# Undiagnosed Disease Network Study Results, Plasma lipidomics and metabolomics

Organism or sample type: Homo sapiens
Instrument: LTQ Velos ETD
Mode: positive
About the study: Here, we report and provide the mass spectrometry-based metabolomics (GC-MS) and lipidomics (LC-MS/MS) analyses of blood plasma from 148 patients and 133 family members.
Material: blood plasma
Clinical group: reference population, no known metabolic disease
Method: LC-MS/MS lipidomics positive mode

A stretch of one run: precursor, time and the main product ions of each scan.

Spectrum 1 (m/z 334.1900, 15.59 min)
(99.102,216)
(109.125,176)
(157.155,204)
(169.167,207)
(171.170,227)
(215.092,221)
(274.304,182)
(299.072,302)
(316.277,567)
(317.173,999)

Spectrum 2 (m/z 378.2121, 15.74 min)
(97.113,211)
(99.039,393)
(111.055,196)
(113.035,271)
(115.136,294)
(123.141,216)
(157.105,329)
(248.161,225)
(360.283,999)
(361.157,693)

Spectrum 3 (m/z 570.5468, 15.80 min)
(135.121,68)
(225.223,472)
(271.278,60)
(272.318,999)
(328.368,170)
(458.230,68)
(496.556,145)
(513.428,163)
(514.309,683)
(553.447,193)

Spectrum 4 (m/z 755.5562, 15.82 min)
(95.085,35)
(125.000,36)
(184.074,999)
(185.077,126)
(225.222,44)
(272.297,57)
(299.259,35)
(346.334,30)
(359.329,36)
(570.548,759)

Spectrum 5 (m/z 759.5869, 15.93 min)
(184.074,999)
(444.220,179)
(474.466,263)
(492.480,187)
(502.330,234)
(524.315,205)
(639.440,280)
(640.438,264)
(654.416,204)
(700.470,181)

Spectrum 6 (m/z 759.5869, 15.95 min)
(280.997,404)
(503.159,392)
(504.251,542)
(619.093,879)
(629.466,459)
(699.576,472)
(700.542,999)
(701.560,514)
(730.313,334)
(741.652,814)

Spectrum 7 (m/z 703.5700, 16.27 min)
(184.068,999)
(185.061,202)
(186.086,43)
(684.659,123)
(685.659,64)

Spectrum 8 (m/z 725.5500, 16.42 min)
(541.560,37)
(665.032,198)
(665.645,999)
(666.430,299)

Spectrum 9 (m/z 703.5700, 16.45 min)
(184.053,999)
(185.056,241)
(186.040,71)
(684.610,63)
(685.590,100)

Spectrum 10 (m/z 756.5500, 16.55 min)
(184.030,999)
(185.042,194)
(186.037,41)

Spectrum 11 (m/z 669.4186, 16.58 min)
(283.227,785)
(284.309,262)
(311.285,936)
(312.310,304)
(481.214,366)
(539.359,437)
(581.277,338)
(609.213,340)
(611.459,999)
(651.505,838)

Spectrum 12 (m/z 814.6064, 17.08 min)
(125.001,43)
(146.982,360)
(176.031,32)
(184.073,907)
(185.076,39)
(371.379,33)
(609.490,195)
(631.469,999)
(655.844,33)
(755.460,131)

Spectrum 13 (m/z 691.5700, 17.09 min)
(125.000,20)
(184.074,999)
(185.077,275)
(186.078,107)

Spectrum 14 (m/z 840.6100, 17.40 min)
(184.048,167)
(653.693,52)
(654.686,74)
(655.673,438)
(657.624,104)
(781.572,999)
(782.706,272)
(796.908,56)
(802.659,652)
(803.751,173)

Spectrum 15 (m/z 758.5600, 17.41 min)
(184.102,999)
(185.055,203)
(186.060,29)

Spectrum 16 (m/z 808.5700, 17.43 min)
(184.083,999)
(185.047,175)
(186.108,22)

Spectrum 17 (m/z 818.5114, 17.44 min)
(125.000,36)
(162.956,278)
(184.074,999)
(597.488,32)
(635.510,23)
(759.435,147)
(818.505,38)

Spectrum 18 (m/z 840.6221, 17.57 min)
(502.600,28)
(653.665,20)
(655.698,146)
(657.480,55)
(780.726,22)
(781.620,159)
(782.688,999)
(804.874,31)
(822.813,25)

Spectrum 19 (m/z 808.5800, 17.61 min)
(184.055,999)
(185.045,166)
(624.581,28)
(747.669,58)
(748.601,284)
(749.591,54)

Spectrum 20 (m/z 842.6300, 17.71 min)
(464.381,218)
(600.299,440)
(757.746,193)
(782.545,298)
(783.641,753)
(784.718,255)
(804.674,999)
(805.686,312)
(806.699,193)
(824.630,271)

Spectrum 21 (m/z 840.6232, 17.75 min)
(184.072,94)
(654.897,136)
(655.659,373)
(657.567,143)
(780.801,198)
(781.618,999)
(782.625,402)
(804.774,107)
(822.628,162)
(823.608,97)

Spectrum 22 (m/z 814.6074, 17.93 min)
(184.046,60)
(627.611,37)
(628.673,77)
(629.600,999)
(630.336,22)
(673.566,216)
(754.568,37)
(755.691,68)
(756.632,569)
(796.674,22)

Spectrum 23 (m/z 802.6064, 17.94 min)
(146.982,313)
(184.074,999)
(444.219,479)
(445.224,110)
(503.293,128)
(618.524,102)
(619.468,685)
(682.448,195)
(683.450,146)
(743.456,124)

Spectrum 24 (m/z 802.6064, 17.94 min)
(184.018,69)
(503.345,32)
(619.498,104)
(742.627,234)
(743.536,999)
(744.596,992)
(759.428,77)
(784.657,58)
(785.536,55)
(802.595,417)

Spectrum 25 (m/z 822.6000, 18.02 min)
(184.020,999)
(639.676,27)
(762.628,60)
(763.600,247)

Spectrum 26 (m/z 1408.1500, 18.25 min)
(703.165,59)
(703.855,999)
(704.717,993)
(705.663,203)
(717.729,39)
(718.714,45)
(886.184,77)
(886.857,569)
(887.769,917)
(888.752,197)

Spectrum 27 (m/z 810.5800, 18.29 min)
(125.000,44)
(184.074,999)
(185.077,310)
(186.078,225)
(187.082,35)

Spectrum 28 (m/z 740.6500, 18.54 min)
(184.083,999)
(185.061,188)
(186.051,65)
(599.588,35)
(681.691,27)
(710.954,83)
(722.761,96)
(723.567,26)
(740.652,100)

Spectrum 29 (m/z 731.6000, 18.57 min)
(184.060,999)
(185.087,258)
(186.138,83)
(682.178,44)
(713.688,150)

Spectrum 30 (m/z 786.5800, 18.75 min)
(125.000,42)
(184.074,999)
(185.077,384)
(186.078,397)
(187.081,75)
(645.487,39)

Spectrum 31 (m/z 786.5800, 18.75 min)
(184.114,999)
(185.064,365)
(186.066,277)
(187.104,50)
(645.666,140)
(743.618,167)

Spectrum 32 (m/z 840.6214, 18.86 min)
(478.492,161)
(502.388,579)
(504.464,55)
(575.649,70)
(584.355,259)
(655.769,999)
(780.767,473)
(781.662,52)
(782.753,920)
(808.973,48)

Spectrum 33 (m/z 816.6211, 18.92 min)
(184.113,97)
(502.656,39)
(529.009,24)
(631.580,394)
(675.558,177)
(688.182,37)
(757.370,28)
(758.608,999)
(799.622,31)

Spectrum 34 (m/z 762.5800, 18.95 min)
(125.000,46)
(127.004,21)
(184.074,999)
(185.077,413)
(186.078,436)
(187.081,92)

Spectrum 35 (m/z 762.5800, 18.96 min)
(184.044,999)
(185.046,528)
(186.047,512)
(187.030,120)
(188.030,22)

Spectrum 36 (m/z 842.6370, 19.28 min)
(146.982,395)
(184.073,464)
(513.241,38)
(637.522,166)
(659.502,999)
(783.491,97)

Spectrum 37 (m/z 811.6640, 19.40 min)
(184.086,999)
(185.070,204)
(186.056,69)

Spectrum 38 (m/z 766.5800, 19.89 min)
(184.057,271)
(526.382,27)
(625.584,999)
(705.717,48)
(706.577,472)
(707.546,228)

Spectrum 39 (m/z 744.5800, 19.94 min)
(184.081,999)
(185.081,213)
(186.077,57)
(502.455,26)
(503.379,71)
(504.423,28)

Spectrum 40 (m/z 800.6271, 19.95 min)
(184.079,783)
(185.100,123)
(464.471,126)
(502.329,69)
(520.416,335)
(741.508,197)
(742.661,999)
(768.806,124)
(770.367,72)
(771.413,86)

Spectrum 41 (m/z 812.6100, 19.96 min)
(184.047,999)
(185.028,166)
(752.588,196)
(753.568,84)
(769.553,37)

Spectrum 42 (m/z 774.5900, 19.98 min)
(184.105,999)
(185.065,211)
(186.062,51)
(385.319,66)
(390.312,208)
(730.583,24)
(745.375,20)
(756.662,47)

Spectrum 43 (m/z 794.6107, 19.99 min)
(184.061,882)
(611.551,140)
(735.521,999)
(736.432,37)

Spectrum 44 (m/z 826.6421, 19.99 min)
(184.109,212)
(463.852,86)
(464.489,141)
(766.764,126)
(767.671,999)
(768.718,470)
(791.926,101)
(794.679,132)
(797.046,110)
(808.588,125)

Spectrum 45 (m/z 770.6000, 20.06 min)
(184.067,999)
(185.072,199)
(186.079,37)

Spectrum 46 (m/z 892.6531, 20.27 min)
(760.664,198)
(761.641,999)
(833.571,39)
(834.652,553)
(874.757,29)

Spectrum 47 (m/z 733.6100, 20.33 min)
(184.069,999)
(185.043,306)
(186.057,120)
(715.659,184)

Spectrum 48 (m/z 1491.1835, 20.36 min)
(713.734,30)
(731.625,544)
(732.637,393)
(745.712,53)
(760.658,762)
(761.615,492)
(774.647,97)
(775.636,73)
(943.734,999)
(944.716,901)

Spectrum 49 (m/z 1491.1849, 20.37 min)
(731.701,510)
(745.651,29)
(760.666,674)
(761.304,23)
(774.710,85)
(943.740,999)

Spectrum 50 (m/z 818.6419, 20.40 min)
(184.021,249)
(478.441,27)
(504.401,24)
(689.901,62)
(690.826,33)
(758.739,22)
(759.761,122)
(760.711,999)
(800.671,42)
(801.767,27)

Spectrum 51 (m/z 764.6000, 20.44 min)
(125.000,43)
(184.074,999)
(185.077,436)
(186.078,467)
(187.081,109)

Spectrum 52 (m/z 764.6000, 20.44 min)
(184.057,999)
(185.095,478)
(186.057,495)
(187.054,100)
(478.455,21)
(577.718,21)
(637.023,62)
(735.547,37)

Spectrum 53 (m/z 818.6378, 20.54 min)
(184.054,265)
(504.424,64)
(552.402,21)
(633.728,270)
(676.324,25)
(677.375,35)
(690.148,22)
(759.593,100)
(760.668,999)
(801.737,24)

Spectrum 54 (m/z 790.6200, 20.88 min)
(125.000,45)
(184.074,999)
(185.077,409)
(186.078,381)
(187.081,90)

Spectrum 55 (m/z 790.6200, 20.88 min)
(184.041,999)
(185.067,446)
(186.047,407)
(187.026,93)
(790.615,29)

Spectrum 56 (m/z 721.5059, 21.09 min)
(184.069,999)
(185.105,87)
(280.319,49)
(281.354,33)
(575.566,69)
(597.642,142)
(661.590,38)
(663.632,96)
(703.340,70)
(704.133,52)

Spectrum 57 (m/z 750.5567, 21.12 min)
(125.000,27)
(146.982,72)
(184.074,999)
(185.077,229)
(186.078,103)
(359.259,33)
(361.273,20)
(387.289,35)
(604.541,26)
(626.521,41)

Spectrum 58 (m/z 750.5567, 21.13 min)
(184.091,999)
(185.067,176)
(364.275,126)
(387.437,53)
(390.289,143)
(392.324,249)
(625.636,572)
(626.622,388)
(663.616,81)
(732.672,91)

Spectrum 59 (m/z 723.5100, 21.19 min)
(184.091,269)
(186.155,128)
(598.668,189)
(599.626,847)
(625.635,559)
(663.375,303)
(664.496,999)
(665.482,120)
(705.741,329)
(706.643,184)

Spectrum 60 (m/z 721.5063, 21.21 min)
(125.000,33)
(184.074,999)
(185.077,296)
(186.078,151)
